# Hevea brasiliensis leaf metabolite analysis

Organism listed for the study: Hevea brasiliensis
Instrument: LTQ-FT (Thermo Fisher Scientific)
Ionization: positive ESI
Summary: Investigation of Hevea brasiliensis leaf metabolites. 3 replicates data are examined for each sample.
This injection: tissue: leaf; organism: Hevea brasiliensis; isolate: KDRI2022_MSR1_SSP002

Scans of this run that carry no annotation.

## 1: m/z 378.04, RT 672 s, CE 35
309.97|100.

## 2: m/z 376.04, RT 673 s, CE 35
307.98|100.

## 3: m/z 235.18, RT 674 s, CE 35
86.11|100.

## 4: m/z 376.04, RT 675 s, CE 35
307.99|100.

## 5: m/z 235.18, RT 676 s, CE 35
86.11|100.

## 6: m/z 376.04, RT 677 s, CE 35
307.97|100.

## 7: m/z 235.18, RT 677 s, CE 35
86.10|100.

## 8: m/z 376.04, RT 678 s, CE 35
307.99|100.

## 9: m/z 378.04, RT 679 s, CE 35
309.97|100.

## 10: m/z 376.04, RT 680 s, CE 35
307.96|100.

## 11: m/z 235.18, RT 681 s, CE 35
86.11|100.

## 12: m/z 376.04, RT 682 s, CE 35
307.97|100.

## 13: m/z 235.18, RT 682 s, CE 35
86.10|100.

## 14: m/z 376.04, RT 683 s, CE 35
307.97|100.

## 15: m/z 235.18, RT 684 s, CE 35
86.17|100.

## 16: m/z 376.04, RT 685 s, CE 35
307.98|100.

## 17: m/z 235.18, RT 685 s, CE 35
86.12|100.

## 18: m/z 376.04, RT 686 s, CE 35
307.97|100.

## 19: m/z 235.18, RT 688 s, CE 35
86.10|100.

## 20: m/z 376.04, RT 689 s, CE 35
308.00|100.

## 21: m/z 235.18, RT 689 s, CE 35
86.12|100.

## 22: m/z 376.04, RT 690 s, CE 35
307.99|100.

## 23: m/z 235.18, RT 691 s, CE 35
86.10|100.

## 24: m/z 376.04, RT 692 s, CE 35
307.99|100.

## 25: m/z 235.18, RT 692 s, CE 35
86.12|100.

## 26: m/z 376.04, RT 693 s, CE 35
307.98|100.

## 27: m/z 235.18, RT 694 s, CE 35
86.11|100.

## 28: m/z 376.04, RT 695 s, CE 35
307.98|100.

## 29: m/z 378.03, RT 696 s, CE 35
309.96|100.

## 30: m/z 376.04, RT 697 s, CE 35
307.97|100.

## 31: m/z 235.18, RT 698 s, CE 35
86.10|100.

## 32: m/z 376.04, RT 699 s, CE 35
307.98|100.

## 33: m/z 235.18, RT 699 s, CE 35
86.11|100.

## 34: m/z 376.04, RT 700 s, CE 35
307.98|100.

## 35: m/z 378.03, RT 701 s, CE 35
309.97|100.

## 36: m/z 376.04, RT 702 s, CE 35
307.96|100.

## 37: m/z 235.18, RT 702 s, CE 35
86.09|100.

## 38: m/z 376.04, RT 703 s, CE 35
307.97|100.

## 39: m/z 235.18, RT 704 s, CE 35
86.10|100.

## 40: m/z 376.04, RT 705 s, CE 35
307.94|100.

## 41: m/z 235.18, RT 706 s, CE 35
86.09|100.

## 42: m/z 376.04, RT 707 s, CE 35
307.96|100.

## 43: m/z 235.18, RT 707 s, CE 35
86.10|100.

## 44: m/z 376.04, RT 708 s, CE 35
307.95|100.

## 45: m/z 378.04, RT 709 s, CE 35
309.97|100.

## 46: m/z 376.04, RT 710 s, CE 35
307.95|100.

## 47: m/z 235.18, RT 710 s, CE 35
86.11|100.

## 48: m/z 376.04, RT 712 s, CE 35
307.95|100.

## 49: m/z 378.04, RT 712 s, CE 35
309.95|100.

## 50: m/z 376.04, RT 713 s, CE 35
307.96|100.

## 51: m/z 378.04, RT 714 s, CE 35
309.99|100.

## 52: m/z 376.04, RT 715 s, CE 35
307.97|100.

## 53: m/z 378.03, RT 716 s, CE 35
309.96|100.

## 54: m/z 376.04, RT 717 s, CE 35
307.96|100.

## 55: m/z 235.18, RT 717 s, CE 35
86.10|100.

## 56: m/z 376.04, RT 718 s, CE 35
307.96|100.

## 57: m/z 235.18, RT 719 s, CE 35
86.11|100.

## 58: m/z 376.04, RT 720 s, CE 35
307.94|100.

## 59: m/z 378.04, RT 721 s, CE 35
309.98|100.

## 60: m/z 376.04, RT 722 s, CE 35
307.98|100.

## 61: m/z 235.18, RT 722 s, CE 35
86.11|100.

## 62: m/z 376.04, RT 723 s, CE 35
307.98|100.

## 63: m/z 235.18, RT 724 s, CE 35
86.11|100.

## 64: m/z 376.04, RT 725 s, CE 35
307.97|100.

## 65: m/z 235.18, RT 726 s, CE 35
86.10|100.

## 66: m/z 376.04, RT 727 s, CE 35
307.97|100.

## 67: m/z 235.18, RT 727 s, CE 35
86.11|100.

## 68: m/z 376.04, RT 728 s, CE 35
307.97|100.

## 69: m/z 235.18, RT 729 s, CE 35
86.10|100.

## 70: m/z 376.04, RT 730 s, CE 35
307.95|100.

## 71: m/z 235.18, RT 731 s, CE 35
86.12|100.

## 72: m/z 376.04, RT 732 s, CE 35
307.96|100.

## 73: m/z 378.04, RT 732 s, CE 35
309.96|100.

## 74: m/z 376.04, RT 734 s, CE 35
307.96|100.

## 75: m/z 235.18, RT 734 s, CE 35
86.11|100.

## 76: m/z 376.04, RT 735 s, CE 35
307.97|100.

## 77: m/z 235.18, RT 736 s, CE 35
86.12|100.

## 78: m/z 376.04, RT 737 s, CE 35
308.09|100.

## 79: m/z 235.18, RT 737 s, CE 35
86.11|100.

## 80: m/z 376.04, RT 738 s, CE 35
307.94|100.

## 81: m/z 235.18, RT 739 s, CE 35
86.10|100.

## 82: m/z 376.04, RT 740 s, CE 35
307.99|100.

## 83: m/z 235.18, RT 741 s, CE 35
86.09|100.

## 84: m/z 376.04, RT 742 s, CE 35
307.96|100.

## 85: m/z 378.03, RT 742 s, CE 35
309.96|100.

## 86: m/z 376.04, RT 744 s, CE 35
307.99|100.

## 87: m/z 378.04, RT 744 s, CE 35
309.97|100.

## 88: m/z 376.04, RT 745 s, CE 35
307.96|100.

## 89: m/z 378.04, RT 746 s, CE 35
309.94|100.

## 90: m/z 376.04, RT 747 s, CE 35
307.96|100.

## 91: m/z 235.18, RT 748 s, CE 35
86.10|100.
